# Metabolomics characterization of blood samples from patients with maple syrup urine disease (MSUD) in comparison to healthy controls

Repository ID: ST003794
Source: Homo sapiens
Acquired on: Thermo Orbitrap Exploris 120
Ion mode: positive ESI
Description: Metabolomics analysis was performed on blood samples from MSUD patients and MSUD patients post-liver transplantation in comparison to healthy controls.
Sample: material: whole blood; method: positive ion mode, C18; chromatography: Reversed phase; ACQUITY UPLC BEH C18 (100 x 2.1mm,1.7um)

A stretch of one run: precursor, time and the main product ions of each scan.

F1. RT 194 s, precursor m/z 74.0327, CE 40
71.0295 100
62.0243 37
71.5301 15
72.0283 14
63.0231 6
62.5251 6
57.0339 5
56.0499 4

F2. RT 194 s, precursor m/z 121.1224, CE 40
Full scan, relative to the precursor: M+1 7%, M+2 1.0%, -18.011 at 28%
93.0699 100
104.0581 94
65.0393 84
91.0540 78
105.0699 66
107.0731 51
103.0539 50

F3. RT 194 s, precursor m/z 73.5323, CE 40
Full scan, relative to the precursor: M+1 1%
71.0296 100
62.0244 38
55.0548 19
71.5301 15
72.0285 13
61.0109 8
62.5250 6
56.0501 6
63.0232 5
62.9901 3
56.0583 2
57.0343 2

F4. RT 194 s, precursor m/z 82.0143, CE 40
71.0295 100
62.0243 52
82.0142 14
55.0548 12
80.0347 3

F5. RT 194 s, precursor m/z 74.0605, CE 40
74.0605 100
71.0296 66
62.0243 25
71.5303 11
72.0283 9
57.0340 4
56.0500 4
62.5251 3
63.0234 3
56.9649 1

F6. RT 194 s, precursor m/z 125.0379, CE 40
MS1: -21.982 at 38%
84.9600 100
107.0789 24
106.0727 22
102.0223 19
108.0440 15
84.0114 13
69.0337 9
102.9706 8
98.1011 7
97.0943 6
108.0840 6

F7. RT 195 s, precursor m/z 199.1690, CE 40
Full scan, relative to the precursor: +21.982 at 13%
154.0415 100
118.0651 11
119.0729 10

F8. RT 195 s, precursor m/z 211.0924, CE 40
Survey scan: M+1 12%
128.0196 100
86.9931 54
147.0500 45
68.9827 42
70.0655 39
105.0027 35
110.0094 32
82.0142 22
105.0333 20
130.8240 15

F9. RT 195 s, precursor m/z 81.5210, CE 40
71.0295 100
62.0243 51
79.0545 11
53.0390 2

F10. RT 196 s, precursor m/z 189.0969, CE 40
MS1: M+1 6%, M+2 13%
86.9930 100
105.0035 97
68.9827 51
147.0491 36
106.0043 13
87.9940 12
148.0510 7
165.0605 7
123.0133 6
69.9835 5
86.0964 4
129.0401 3
101.0421 2
173.0640 2

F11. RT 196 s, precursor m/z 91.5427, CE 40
73.0472 100
82.0143 29
65.0389 28
71.0295 15
72.9373 12
56.9652 9
80.0371 7
62.0248 7
74.0491 5
83.0143 5
65.9991 4

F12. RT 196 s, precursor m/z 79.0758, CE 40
53.0391 100
63.9981 32
53.0027 27
77.0392 19
56.9651 11
61.0114 10
51.0236 8
60.9868 5

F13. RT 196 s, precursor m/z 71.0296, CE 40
71.0296 100
55.0548 53
62.0243 38
57.0577 13
53.0026 8
62.5249 5
63.0229 4

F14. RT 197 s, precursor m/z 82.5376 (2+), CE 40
71.0296 100
62.0243 47
71.5302 18
55.0548 15
72.0282 13
100.0246 11
62.5250 9
63.0230 6
80.0348 3

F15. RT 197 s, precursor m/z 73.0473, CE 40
71.0295 100
62.0243 46
73.0473 43
55.0548 23
71.5304 13
61.0109 7
62.5250 5
56.0502 4
55.0186 3
56.0581 2
62.9899 2

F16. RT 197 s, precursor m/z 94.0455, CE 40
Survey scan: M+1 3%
71.0296 100
62.0243 48
72.0282 13
82.0142 8
63.0229 6
80.0346 3

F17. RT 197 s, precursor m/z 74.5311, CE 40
72.0283 100
71.5303 91
62.5249 44
57.0338 40
56.0502 39
63.0228 34
71.0294 14
56.9651 14
58.0291 11
71.8789 8

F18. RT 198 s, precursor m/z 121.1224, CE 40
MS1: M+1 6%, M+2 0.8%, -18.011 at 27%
93.0696 100
107.0727 71
104.0570 71
105.0694 69
65.0387 63
79.0541 59
103.0544 54
94.0736 51

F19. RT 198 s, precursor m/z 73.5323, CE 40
71.0296 100
62.0243 40
55.0548 20
71.5303 17
72.0280 12
61.0105 7
62.5252 6
56.0500 5
63.0232 3
62.9903 3
55.0181 3
56.0580 2

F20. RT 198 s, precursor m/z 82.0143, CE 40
71.0295 100
62.0243 52
82.0141 13
55.0548 12
80.0347 3

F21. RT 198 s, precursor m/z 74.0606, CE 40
74.0605 100
71.0296 66
62.0243 28
71.5301 11
72.0283 10
62.5249 5
57.0342 4
56.0500 4
63.0232 3
56.9652 2

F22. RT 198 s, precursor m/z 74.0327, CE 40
71.0295 100
62.0243 36
71.5301 19
72.0282 15
62.5248 7
63.0229 6
57.0341 6
56.0501 4
58.0292 2

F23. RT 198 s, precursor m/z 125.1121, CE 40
125.1123 100
84.9601 63
106.0736 15
107.0800 15
102.0225 13
108.0453 11
84.0116 8
97.0957 5
102.9700 4
69.0341 4
66.0648 4
103.8545 3

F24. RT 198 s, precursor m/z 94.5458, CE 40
71.0296 100
62.0243 47
72.0282 18
82.0142 8
63.0230 8
80.0346 4
67.0544 2

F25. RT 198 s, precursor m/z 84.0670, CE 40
72.0282 100
63.0230 37
56.0502 6
56.0580 5
53.0028 5
55.0547 3
81.0333 3

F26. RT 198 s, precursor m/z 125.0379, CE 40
84.9599 100
107.0789 29
106.0733 27
102.0225 21
84.0117 13
108.0451 11
102.9702 9
98.1015 9
97.0979 7

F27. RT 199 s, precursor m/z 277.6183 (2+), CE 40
86.0970 100
232.6215 94
277.6176 83
268.6133 40
233.1228 34
149.0226 23
211.9550 21
243.1222 21
269.1156 20
212.9478 19
233.6215 18
303.0650 18
254.1347 15
235.9729 12
150.7061 12
224.6152 12
70.0657 11
154.1219 11
80.1700 11
241.6272 11
72.0449 10
223.7405 10
254.9811 10

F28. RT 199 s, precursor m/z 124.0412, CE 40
124.0391 100
106.0737 87
102.0220 51
107.0800 49
101.0252 47
84.0118 40
83.0152 27
81.0682 17
97.0947 16
82.0145 16
60.0867 15
69.9732 14

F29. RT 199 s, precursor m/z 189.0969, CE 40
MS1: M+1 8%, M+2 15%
86.9930 100
105.0034 89
68.9826 47
147.0493 37
106.0040 12
87.9939 12
148.0516 7
123.0144 7
165.0608 7
69.9834 6
72.0811 4
129.0404 3
144.1027 3
128.0190 3
129.0200 2
86.0967 2

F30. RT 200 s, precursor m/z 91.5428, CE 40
73.0472 100
82.0144 25
65.0391 23
71.0296 16
72.9377 8
56.9648 7
74.0469 6
83.0148 5
80.0372 5
58.9979 5
70.9994 4
